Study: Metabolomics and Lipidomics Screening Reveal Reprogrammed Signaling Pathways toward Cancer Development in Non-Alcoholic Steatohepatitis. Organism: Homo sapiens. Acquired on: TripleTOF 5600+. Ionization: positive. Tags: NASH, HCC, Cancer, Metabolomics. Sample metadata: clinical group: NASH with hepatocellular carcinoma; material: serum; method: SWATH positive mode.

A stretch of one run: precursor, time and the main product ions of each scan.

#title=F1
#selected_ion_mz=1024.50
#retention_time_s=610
| M/Z | Relative |
| --- | --- |
| 1002.559 | 66 |
| 1002.845 | 53 |
| 1005.411 | 57 |
| 1007.133 | 71 |
| 1008.870 | 51 |
| 1011.813 | 62 |
| 1012.544 | 92 |
| 1016.834 | 56 |
| 1017.138 | 51 |
| 1017.455 | 100 |
| 1019.533 | 47 |
| 1019.629 | 65 |
| 1020.624 | 70 |
| 1021.455 | 76 |

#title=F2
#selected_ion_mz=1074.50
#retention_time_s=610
| M/Z | Relative |
| --- | --- |
| 1054.590 | 5 |
| 1055.092 | 5 |
| 1055.582 | 4 |
| 1056.841 | 4 |
| 1069.568 | 4 |
| 1072.257 | 40 |
| 1072.508 | 100 |
| 1072.758 | 98 |

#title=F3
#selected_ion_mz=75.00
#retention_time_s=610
| M/Z | Relative |
| --- | --- |
| 53.003 | 12 |
| 53.040 | 5 |
| 56.046 | 5 |
| 58.064 | 6 |
| 58.879 | 8 |
| 59.049 | 100 |
| 60.049 | 7 |
| 60.080 | 4 |
| 61.038 | 10 |
| 65.035 | 4 |
| 67.054 | 4 |
| 69.043 | 25 |
| 70.065 | 6 |
| 72.042 | 3 |

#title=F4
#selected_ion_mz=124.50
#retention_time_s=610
| M/Z | Relative |
| --- | --- |
| 55.053 | 11 |
| 58.064 | 77 |
| 59.048 | 20 |
| 59.071 | 17 |
| 65.036 | 9 |
| 70.066 | 9 |
| 72.080 | 9 |
| 73.064 | 12 |
| 77.037 | 10 |
| 93.057 | 11 |
| 107.070 | 10 |
| 118.086 | 100 |
| 119.089 | 17 |
| 121.028 | 9 |

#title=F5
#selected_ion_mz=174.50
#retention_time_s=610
| M/Z | Relative |
| --- | --- |
| 77.039 | 11 |
| 84.960 | 10 |
| 91.055 | 9 |
| 103.053 | 17 |
| 107.050 | 12 |
| 115.054 | 9 |
| 130.067 | 100 |
| 131.070 | 14 |
| 135.045 | 16 |
| 149.024 | 26 |
| 158.101 | 10 |
| 162.114 | 40 |
| 163.039 | 9 |
| 171.100 | 12 |

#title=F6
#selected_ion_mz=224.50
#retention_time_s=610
| M/Z | Relative |
| --- | --- |
| 73.066 | 23 |
| 93.070 | 27 |
| 145.103 | 20 |
| 149.023 | 72 |
| 165.054 | 49 |
| 177.056 | 20 |
| 198.151 | 25 |
| 205.159 | 100 |
| 206.164 | 22 |
| 207.156 | 33 |
| 217.111 | 31 |
| 218.213 | 25 |
| 219.180 | 25 |
| 220.183 | 32 |

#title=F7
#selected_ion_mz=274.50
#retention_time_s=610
| M/Z | Relative |
| --- | --- |
| 85.029 | 16 |
| 130.048 | 4 |
| 149.024 | 100 |
| 150.027 | 11 |
| 205.085 | 9 |
| 213.100 | 3 |
| 215.128 | 8 |
| 226.076 | 3 |
| 227.124 | 8 |
| 238.099 | 3 |
| 241.099 | 11 |
| 254.117 | 4 |
| 255.112 | 7 |
| 259.156 | 8 |

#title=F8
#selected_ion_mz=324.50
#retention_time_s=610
| M/Z | Relative |
| --- | --- |
| 213.102 | 16 |
| 226.071 | 32 |
| 227.116 | 15 |
| 229.095 | 20 |
| 240.088 | 22 |
| 241.096 | 100 |
| 242.099 | 17 |
| 255.110 | 36 |
| 283.106 | 95 |
| 284.109 | 24 |
| 301.117 | 99 |
| 302.117 | 25 |
| 309.226 | 18 |
| 315.122 | 23 |

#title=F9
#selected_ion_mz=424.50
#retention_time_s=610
| M/Z | Relative |
| --- | --- |
| 89.060 | 74 |
| 133.086 | 84 |
| 145.061 | 50 |
| 201.114 | 100 |
| 207.033 | 51 |
| 221.087 | 57 |
| 299.140 | 85 |
| 361.049 | 46 |
| 398.254 | 72 |
| 405.193 | 48 |
| 409.185 | 76 |
| 411.130 | 76 |
| 413.271 | 57 |
| 417.225 | 83 |

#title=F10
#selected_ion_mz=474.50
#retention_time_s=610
| M/Z | Relative |
| --- | --- |
| 133.087 | 40 |
| 147.065 | 49 |
| 201.112 | 54 |
| 221.084 | 34 |
| 341.021 | 98 |
| 342.019 | 30 |
| 421.242 | 30 |
| 429.093 | 52 |
| 445.126 | 94 |
| 446.125 | 54 |
| 459.287 | 100 |
| 460.292 | 38 |
| 461.241 | 29 |
| 463.194 | 28 |

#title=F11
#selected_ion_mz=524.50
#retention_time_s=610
| M/Z | Relative |
| --- | --- |
| 89.060 | 20 |
| 133.084 | 38 |
| 177.114 | 18 |
| 221.084 | 17 |
| 281.051 | 100 |
| 282.055 | 21 |
| 283.048 | 27 |
| 415.036 | 26 |
| 501.263 | 16 |
| 502.312 | 16 |
| 503.107 | 27 |
| 505.223 | 24 |
| 507.238 | 29 |
| 521.204 | 22 |

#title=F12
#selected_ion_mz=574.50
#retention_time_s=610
| M/Z | Relative |
| --- | --- |
| 89.058 | 52 |
| 133.085 | 100 |
| 177.111 | 44 |
| 221.083 | 27 |
| 551.331 | 27 |
| 553.248 | 30 |
| 557.342 | 30 |
| 560.332 | 28 |
| 564.351 | 40 |
| 565.257 | 32 |
| 566.333 | 53 |
| 567.267 | 37 |
| 569.280 | 52 |
| 571.683 | 30 |

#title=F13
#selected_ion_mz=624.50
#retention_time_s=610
| M/Z | Relative |
| --- | --- |
| 89.061 | 38 |
| 133.086 | 75 |
| 177.112 | 46 |
| 217.018 | 36 |
| 315.056 | 41 |
| 355.070 | 69 |
| 608.384 | 35 |
| 610.185 | 100 |
| 610.375 | 30 |
| 611.182 | 81 |
| 611.317 | 38 |
| 612.184 | 62 |
| 617.473 | 31 |
| 619.495 | 35 |

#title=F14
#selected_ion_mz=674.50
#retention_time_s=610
| M/Z | Relative |
| --- | --- |
| 133.086 | 36 |
| 355.127 | 83 |
| 589.128 | 32 |
| 653.280 | 49 |
| 655.319 | 65 |
| 657.342 | 78 |
| 662.378 | 76 |
| 663.406 | 65 |
| 664.413 | 84 |
| 667.257 | 40 |
| 669.242 | 33 |
| 669.312 | 100 |
| 671.243 | 33 |
| 671.322 | 38 |

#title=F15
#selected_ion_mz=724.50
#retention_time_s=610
| M/Z | Relative |
| --- | --- |
| 371.099 | 93 |
| 701.377 | 72 |
| 702.388 | 73 |
| 703.379 | 57 |
| 706.398 | 49 |
| 707.432 | 72 |
| 708.436 | 81 |
| 709.446 | 56 |
| 713.385 | 86 |
| 714.306 | 57 |
| 715.319 | 62 |
| 717.367 | 96 |
| 718.401 | 100 |
| 722.429 | 51 |

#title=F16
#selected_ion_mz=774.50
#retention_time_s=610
| M/Z | Relative |
| --- | --- |
| 743.418 | 30 |
| 751.465 | 77 |
| 752.449 | 42 |
| 753.450 | 40 |
| 757.360 | 41 |
| 758.236 | 39 |
| 759.221 | 39 |
| 759.368 | 72 |
| 761.406 | 95 |
| 767.354 | 32 |
| 768.486 | 100 |
| 769.507 | 47 |
| 770.479 | 45 |
| 771.333 | 33 |

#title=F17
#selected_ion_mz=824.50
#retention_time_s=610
| M/Z | Relative |
| --- | --- |
| 795.491 | 38 |
| 803.408 | 62 |
| 805.408 | 32 |
| 806.426 | 40 |
| 807.277 | 34 |
| 812.516 | 100 |
| 813.344 | 34 |
| 813.515 | 42 |
| 815.412 | 35 |
| 816.307 | 32 |
| 816.496 | 36 |
| 817.472 | 81 |
| 818.468 | 66 |
| 821.504 | 35 |

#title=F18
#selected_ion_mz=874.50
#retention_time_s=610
| M/Z | Relative |
| --- | --- |
| 852.462 | 48 |
| 857.527 | 50 |
| 858.194 | 58 |
| 858.397 | 55 |
| 858.993 | 54 |
| 859.958 | 70 |
| 860.508 | 78 |
| 866.799 | 74 |
| 867.002 | 50 |
| 868.473 | 52 |
| 868.706 | 58 |
| 868.953 | 52 |
| 869.446 | 100 |
| 872.516 | 53 |

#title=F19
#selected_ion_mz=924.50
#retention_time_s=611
| M/Z | Relative |
| --- | --- |
| 903.539 | 74 |
| 904.793 | 91 |
| 905.370 | 68 |
| 906.513 | 100 |
| 907.741 | 89 |
| 907.927 | 71 |
| 909.348 | 74 |
| 911.353 | 68 |
| 912.555 | 89 |
| 913.470 | 84 |
| 913.976 | 90 |
| 914.556 | 71 |
| 914.989 | 76 |
| 915.557 | 91 |

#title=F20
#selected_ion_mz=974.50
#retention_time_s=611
| M/Z | Relative |
| --- | --- |
| 950.952 | 58 |
| 951.207 | 74 |
| 951.465 | 80 |
| 951.706 | 60 |
| 951.956 | 48 |
| 956.458 | 47 |
| 957.512 | 56 |
| 957.983 | 50 |
| 959.564 | 50 |
| 961.197 | 48 |
| 961.473 | 100 |
| 964.102 | 57 |
| 964.589 | 56 |
| 964.858 | 48 |

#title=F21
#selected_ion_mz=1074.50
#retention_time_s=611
| M/Z | Relative |
| --- | --- |
| 1054.565 | 6 |
| 1054.818 | 5 |
| 1055.321 | 5 |
| 1055.585 | 5 |
| 1055.837 | 5 |
| 1064.584 | 5 |
| 1068.263 | 5 |
| 1069.071 | 7 |
| 1072.251 | 30 |
| 1072.503 | 100 |
| 1072.754 | 97 |

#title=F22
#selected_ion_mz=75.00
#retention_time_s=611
| M/Z | Relative |
| --- | --- |
| 53.002 | 18 |
| 53.038 | 2 |
| 55.053 | 8 |
| 58.024 | 5 |
| 58.062 | 3 |
| 59.049 | 100 |
| 60.045 | 11 |
| 60.080 | 3 |
| 61.033 | 11 |
| 65.035 | 4 |
| 69.044 | 22 |
| 70.068 | 5 |
| 72.079 | 8 |
| 73.064 | 3 |

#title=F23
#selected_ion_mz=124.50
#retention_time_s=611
| M/Z | Relative |
| --- | --- |
| 55.055 | 10 |
| 58.066 | 47 |
| 59.049 | 18 |
| 59.073 | 13 |
| 65.039 | 12 |
| 70.066 | 9 |
| 73.065 | 20 |
| 93.065 | 9 |
| 103.054 | 10 |
| 111.077 | 11 |
| 114.092 | 7 |
| 118.085 | 100 |
| 120.088 | 9 |
| 121.028 | 12 |

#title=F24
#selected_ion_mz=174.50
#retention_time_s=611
| M/Z | Relative |
| --- | --- |
| 77.039 | 9 |
| 91.054 | 10 |
| 103.049 | 17 |
| 107.050 | 10 |
| 107.083 | 11 |
| 130.066 | 100 |
| 131.066 | 14 |
| 133.065 | 12 |
| 135.044 | 22 |
| 135.103 | 15 |
| 149.023 | 35 |
| 162.114 | 35 |
| 163.123 | 10 |
| 170.093 | 14 |

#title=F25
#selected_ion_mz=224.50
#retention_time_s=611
| M/Z | Relative |
| --- | --- |
| 73.064 | 34 |
| 77.039 | 26 |
| 91.053 | 31 |
| 93.069 | 34 |
| 145.073 | 26 |
| 149.023 | 100 |
| 165.054 | 34 |
| 198.147 | 28 |
| 205.156 | 88 |
| 207.160 | 46 |
| 217.104 | 32 |
| 218.210 | 25 |
| 219.175 | 27 |
| 220.179 | 43 |

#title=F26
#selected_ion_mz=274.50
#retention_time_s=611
| M/Z | Relative |
| --- | --- |
| 57.069 | 3 |
| 85.027 | 10 |
| 121.026 | 4 |
| 149.022 | 100 |
| 150.024 | 12 |
| 201.045 | 3 |
| 205.083 | 10 |
| 215.126 | 6 |
| 227.125 | 6 |
| 239.144 | 3 |
| 241.097 | 5 |
| 254.111 | 4 |
| 259.151 | 10 |
| 271.146 | 3 |

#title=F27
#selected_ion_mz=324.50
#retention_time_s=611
| M/Z | Relative |
| --- | --- |
| 213.100 | 14 |
| 226.072 | 26 |
| 229.097 | 23 |
| 240.086 | 20 |
| 241.095 | 84 |
| 242.101 | 13 |
| 255.111 | 29 |
| 283.107 | 100 |
| 284.108 | 27 |
| 285.110 | 11 |
| 301.118 | 96 |
| 302.119 | 21 |
| 309.226 | 20 |
| 315.123 | 29 |

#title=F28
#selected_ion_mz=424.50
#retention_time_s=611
| M/Z | Relative |
| --- | --- |
| 89.060 | 49 |
| 133.087 | 100 |
| 145.061 | 42 |
| 177.112 | 38 |
| 201.114 | 61 |
| 281.056 | 35 |
| 299.142 | 99 |
| 393.086 | 35 |
| 401.268 | 36 |
| 402.228 | 36 |
| 406.758 | 54 |
| 409.193 | 44 |
| 415.262 | 63 |
| 417.222 | 59 |

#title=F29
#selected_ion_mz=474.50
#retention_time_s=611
| M/Z | Relative |
| --- | --- |
| 133.086 | 39 |
| 147.067 | 42 |
| 201.112 | 76 |
| 207.030 | 37 |
| 341.018 | 100 |
| 342.017 | 33 |
| 369.124 | 31 |
| 429.086 | 66 |
| 445.118 | 72 |
| 446.125 | 30 |
| 456.278 | 37 |
| 459.180 | 34 |
| 459.286 | 96 |
| 461.232 | 41 |

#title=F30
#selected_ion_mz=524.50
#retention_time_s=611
| M/Z | Relative |
| --- | --- |
| 89.059 | 18 |
| 133.084 | 35 |
| 147.064 | 28 |
| 177.113 | 21 |
| 281.048 | 100 |
| 282.051 | 39 |
| 415.034 | 20 |
| 501.196 | 17 |
| 503.112 | 26 |
| 504.108 | 23 |
| 509.246 | 32 |
| 519.136 | 31 |
| 519.215 | 21 |
| 520.321 | 26 |
